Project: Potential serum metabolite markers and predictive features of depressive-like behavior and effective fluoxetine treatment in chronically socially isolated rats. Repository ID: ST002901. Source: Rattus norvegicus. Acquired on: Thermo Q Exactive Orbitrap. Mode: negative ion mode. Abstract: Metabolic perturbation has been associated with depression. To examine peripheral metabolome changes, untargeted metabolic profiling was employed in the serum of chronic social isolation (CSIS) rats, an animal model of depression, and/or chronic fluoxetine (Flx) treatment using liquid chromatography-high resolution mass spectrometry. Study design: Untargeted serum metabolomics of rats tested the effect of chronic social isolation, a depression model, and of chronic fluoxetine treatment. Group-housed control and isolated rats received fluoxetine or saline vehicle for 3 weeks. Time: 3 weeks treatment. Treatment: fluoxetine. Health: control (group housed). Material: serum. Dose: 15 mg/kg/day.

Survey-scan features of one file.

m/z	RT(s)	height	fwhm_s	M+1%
129.0570	1517	2.5e5	27	-
86.0002	1517	1.8e5	30	-
178.8160	1520	9.4e3	167	-
77.0156	1523	1.3e4	33	-
194.1040	1523	9.4e3	60	-
120.9024	1527	5.5e4	13	-
89.0032	1527	4.8e4	27	-
89.0486	1527	3.3e4	23	-
112.9911	1533	1.5e4	110	-
91.0073	1537	1.0e4	84	-
129.0570	1540	2.2e5	40	-
118.9054	1540	1.7e5	53	-
120.9025	1540	6.2e4	13	-
89.0475	1540	4.6e4	33	-
112.9894	1540	2.6e4	40	-
91.0293	1543	1.6e5	90	-
61.9883	1547	5.1e5	20	-
75.0090	1547	2.9e5	60	-
282.9577	1550	8.2e3	100	-
120.9025	1557	5.4e4	20	-
208.9351	1557	1.3e4	90	-
89.0469	1560	4.0e4	40	-
89.0082	1560	1.0e4	13	-
214.9710	1560	8.4e3	231	-
86.0002	1567	2.0e5	13	-
146.9842	1567	7.0e4	305	-
235.9538	1567	1.4e4	80	-
61.9882	1570	5.0e5	13	-
66.0097	1574	7.0e4	87	-
89.0345	1574	2.6e4	23	-
155.8753	1577	1.7e5	487	-
157.8731	1577	8.3e4	491	-
89.0021	1577	4.4e4	47	-
185.8461	1577	3.6e4	154	-
89.0162	1577	2.7e4	67	-
172.9586	1577	1.6e4	97	-
230.9972	1577	1.1e4	13	-
129.0570	1580	2.2e5	114	-
116.9085	1580	1.7e5	33	-
162.8328	1584	1.4e4	104	-
89.0419	1584	8.8e3	20	-
86.0002	1587	2.2e5	40	-
183.8490	1587	5.2e4	157	-
71.0139	1587	4.9e4	80	-
137.0256	1587	4.5e4	70	-
89.0161	1587	3.0e4	23	-
160.8500	1587	1.3e4	97	-
61.9882	1590	5.3e5	27	-
148.9811	1594	2.2e4	283	-
89.0376	1594	1.1e4	44	-
238.8586	1594	8.4e3	121	-
160.8361	1597	1.3e4	84	-
89.0222	1604	1.5e5	17	-
89.0028	1604	4.3e4	114	-
89.0422	1607	8.8e3	50	-
141.8691	1610	2.6e5	50	-
75.0090	1610	2.6e5	57	-
159.8796	1610	2.3e5	124	2
116.9085	1610	1.9e5	40	-
163.8406	1610	6.2e4	134	-
89.0072	1610	9.5e3	57	-
288.7663	1610	9.3e3	74	-
89.0473	1614	4.0e4	27	-
163.8738	1614	2.4e4	110	-
210.8678	1614	1.5e4	121	-
77.0156	1614	1.1e4	40	-
135.0310	1617	1.8e4	34	-
158.8477	1621	1.4e5	161	-
191.8558	1621	1.1e5	134	-
66.0097	1621	8.5e4	67	-
315.8330	1621	1.6e4	74	-
141.8691	1627	3.0e5	17	-
161.8767	1627	1.4e5	124	-
89.0338	1627	2.6e4	54	-
188.8954	1631	9.4e3	70	-
89.0222	1634	1.5e5	64	-
89.0091	1637	9.8e3	97	-
86.0002	1644	2.6e5	17	-
141.8691	1647	3.3e5	17	-
118.9054	1647	1.4e5	30	-
89.0472	1647	3.7e4	43	-
89.0343	1647	2.2e4	53	-
207.8373	1647	1.6e4	131	-
183.8988	1647	1.6e4	131	-
61.9883	1651	5.3e5	30	-
89.0279	1651	1.3e5	40	-
185.8664	1651	6.6e4	151	-
186.8984	1651	2.0e4	111	-
168.8879	1651	1.4e4	114	-
317.8300	1651	1.1e4	40	-
132.8691	1654	2.4e5	33	-
143.8662	1654	2.2e5	127	-
122.8955	1654	7.1e4	117	-
216.8770	1654	4.8e4	131	-
145.8633	1654	3.2e4	127	-
139.8740	1654	2.2e4	141	-
157.8842	1654	1.8e4	94	-
185.8965	1654	1.0e4	47	-
214.8806	1657	1.6e5	127	-
137.0256	1657	3.6e4	44	-
163.9093	1657	3.5e4	192	-
124.8924	1657	2.3e4	114	-
241.8992	1657	1.3e4	80	-
142.8696	1657	1.2e4	107	-
160.8365	1657	1.2e4	60	-
212.8851	1657	1.2e4	97	-
89.0019	1661	3.2e4	60	-
137.9063	1661	1.5e4	121	-
186.8649	1661	1.1e4	162	-
132.8691	1664	2.1e5	37	-
66.0097	1664	9.4e4	23	-
71.0139	1664	4.5e4	70	-
89.0033	1664	3.1e4	43	-
135.0309	1664	1.6e4	30	-
162.8335	1664	1.1e4	71	-
77.0157	1664	1.0e4	30	-
91.0294	1667	1.1e5	37	-
165.9069	1667	1.8e4	188	-
73.9708	1671	4.9e4	20	-
66.0097	1674	9.9e4	13	3
160.8501	1674	9.5e3	54	-
61.9883	1677	5.6e5	23	-
75.0090	1677	2.2e5	67	-
118.9054	1677	1.3e5	23	-
83.0255	1677	1.0e5	208	-
96.0099	1677	6.1e4	408	-
256.8220	1684	3.4e4	84	-
222.8303	1684	1.8e4	97	-
260.8157	1684	9.8e3	104	-
255.8223	1687	5.1e5	91	-
257.8193	1687	5.0e5	94	-
86.0002	1687	2.7e5	67	-
259.8160	1687	1.5e5	98	-
219.8458	1687	7.9e4	87	-
221.8428	1687	5.0e4	91	-
125.8744	1687	5.0e4	145	-
138.0320	1687	3.7e4	251	-
253.8269	1687	2.7e4	101	-
261.8130	1687	2.3e4	91	-
224.8274	1687	1.9e4	77	-
205.8402	1687	1.8e4	107	-
162.8344	1687	1.3e4	57	-
223.8398	1687	1.2e4	77	-
135.0309	1691	1.5e4	47	-
118.9054	1694	1.3e5	24	-
89.0341	1694	2.1e4	30	-
89.0349	1694	1.5e4	47	-
258.8188	1697	2.9e4	94	-
325.7324	1697	8.7e3	74	-
89.0474	1701	2.8e4	54	-
89.0039	1708	9.6e3	34	-
87.0093	1711	5.5e5	14	-
90.0283	1711	4.6e5	51	-
89.0026	1711	2.6e4	82	-
128.9343	1714	1.9e5	13	-
66.0097	1714	1.0e5	130	-
83.0255	1714	8.3e4	13	-
203.7996	1714	1.1e4	47	-
323.7354	1714	9.9e3	98	-
75.0090	1718	1.6e5	17	-
201.8027	1718	1.1e5	71	-
178.8813	1718	8.9e4	101	-
193.8161	1718	5.0e4	75	-
71.0139	1718	4.7e4	27	-
243.8993	1718	3.6e4	101	-
180.8797	1718	3.1e4	95	-
127.8715	1718	3.0e4	148	-
186.9152	1718	1.6e4	121	-
213.8898	1718	1.5e4	101	-
89.0161	1718	1.4e4	27	-
218.8767	1718	1.2e4	85	-
89.0072	1718	8.6e3	41	-
240.9791	1718	8.6e3	37	-
119.9485	1724	1.9e5	24	-
89.0477	1724	2.2e4	24	-
245.8947	1724	1.5e4	74	-
215.8865	1728	1.1e4	68	-
138.0320	1731	3.8e4	62	-
92.0351	1745	4.6e5	21	-
216.8813	1745	1.5e4	85	-
61.9893	1748	1.2e4	31	-
87.0095	1752	3.7e5	17	-
115.9220	1759	5.1e4	48	-
94.9259	1766	9.3e4	21	-
91.0043	1776	4.5e5	63	-
134.8963	1776	5.0e4	17	-
89.0480	1779	1.7e4	34	-
115.9220	1783	6.5e4	24	-
128.0366	1783	4.7e4	49	-
137.0257	1786	1.7e4	53	-
89.0468	1786	1.4e4	31	-
116.9299	1790	1.4e5	88	-
86.0001	1793	2.5e5	52	-
116.9085	1793	1.7e5	178	-
89.0479	1797	1.6e4	18	-
89.0355	1801	1.1e4	21	-
87.0093	1804	3.2e5	28	-
89.0027	1804	1.6e4	74	-
89.0339	1804	8.7e3	39	-
138.0320	1808	3.7e4	53	-
